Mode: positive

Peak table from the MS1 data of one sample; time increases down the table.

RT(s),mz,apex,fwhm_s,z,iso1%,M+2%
694,241.887,5.5e1,4,-,-,-
694,143.959,4.1e1,4,-,-,-
694,167.979,6.1e0,7,-,-,-
695,113.969,3.6e1,4,-,-,-
695,111.524,6.5e1,5,-,-,-
696,141.966,9.1e1,4,-,-,-
696,182.980,8.2e1,3,-,-,-
697,156.968,2.1e1,3,-,-,-
697,153.984,1.8e1,4,-,-,-
697,101.515,9.8e0,5,-,-,-
698,102.024,1.1e1,4,-,-,-
698,112.516,3.7e1,8,-,-,-
699,282.925,2.4e1,4,-,-,-
699,156.985,2.0e1,4,-,-,-
699,145.927,9.9e0,5,-,-,-
700,113.968,3.7e1,6,-,-,-
700,110.521,1.5e1,7,-,-,-
701,256.903,1.1e1,6,-,-,-
701,155.982,7.1e0,4,-,-,-
702,520.348,9.2e1,4,-,-,-
702,110.021,8.9e1,12,-,-,-
703,141.961,8.7e1,9,-,-,-
704,100.511,5.2e1,21,-,-,-
704,130.967,4.7e1,11,-,-,-
704,114.019,8.1e0,8,-,-,-
706,139.993,4.2e1,4,-,-,-
706,128.960,2.2e1,3,-,-,-
706,166.974,1.1e1,3,-,-,-
707,113.016,3.6e1,13,-,-,-
707,165.984,2.9e1,4,-,-,-
707,306.885,1.6e1,3,-,-,-
707,144.989,1.3e1,4,-,-,-
707,185.989,1.2e1,7,-,-,-
709,110.527,1.4e1,5,-,-,-
709,241.889,6.1e1,7,-,-,-
710,223.988,4.7e1,5,-,-,-
711,139.985,4.1e1,6,-,-,-
711,128.957,2.8e1,9,-,-,-
711,102.042,7.0e0,5,-,-,-
711,111.521,6.0e1,16,-,-,-
711,140.957,1.8e1,9,-,-,-
711,100.015,1.5e1,3,-,-,-
712,141.961,8.7e1,5,-,-,-
712,313.904,1.2e1,4,-,-,-
713,101.073,2.5e1,8,-,-,-
713,256.913,2.4e1,3,-,-,-
713,114.015,1.3e1,8,-,-,-
713,137.972,9.1e0,4,-,-,-
713,467.331,8.1e0,4,-,-,-
714,130.971,4.8e1,12,-,-,-
714,291.285,1.0e1,4,-,-,-
715,358.267,2.9e1,4,-,-,-
715,459.328,2.2e1,4,-,-,-
715,125.956,9.1e0,3,-,-,-
715,139.991,3.7e1,4,-,-,-
716,145.927,9.4e0,5,-,-,-
716,130.006,5.4e0,4,-,-,-
717,149.957,2.9e1,8,-,-,-
717,498.426,1.2e1,4,-,-,-
717,102.032,9.1e0,8,-,-,-
718,113.017,4.2e1,16,-,-,-
719,112.516,3.3e1,5,-,-,-
719,100.013,1.8e1,6,-,-,-
720,402.289,3.7e1,5,-,-,-
720,410.330,1.6e1,6,-,-,-
720,128.944,1.2e1,5,-,-,-
720,335.271,2.8e1,5,-,-,-
720,142.989,1.7e1,4,-,-,-
720,144.975,1.6e1,3,-,-,-
721,110.020,9.2e1,17,-,-,-
721,130.972,3.3e1,3,-,-,-
721,196.000,2.8e1,4,-,-,-
722,156.960,1.2e1,5,-,-,-
722,108.970,8.1e0,8,-,-,-
722,153.986,1.9e1,3,-,-,-
722,146.976,1.2e1,4,-,-,-
722,115.966,1.2e1,6,-,-,-
723,445.309,7.7e1,6,-,-,-
723,145.951,2.1e1,7,-,-,-
723,484.435,8.1e0,4,-,-,-
723,140.993,2.7e1,6,-,-,-
723,100.017,1.7e1,7,-,-,-
724,241.880,4.8e1,3,-,-,-
725,352.311,1.4e1,5,-,-,-
725,114.013,1.1e1,6,-,-,-
725,113.966,4.0e1,19,-,-,-
725,171.988,1.5e1,3,-,-,-
725,149.944,1.3e1,6,-,-,-
725,102.509,1.0e1,8,-,-,-
726,130.973,4.2e1,5,-,-,-
726,114.966,4.1e0,3,-,-,-
726,358.256,2.1e1,4,-,-,-
727,366.313,2.1e1,5,-,-,-
727,247.227,6.1e0,3,-,-,-
727,449.279,1.3e1,5,-,-,-
727,101.042,8.4e0,7,-,-,-
728,143.958,4.8e1,2,-,-,-
728,125.958,1.0e1,8,-,-,-
729,124.951,8.3e0,6,-,-,-
729,165.988,4.1e1,5,-,-,-
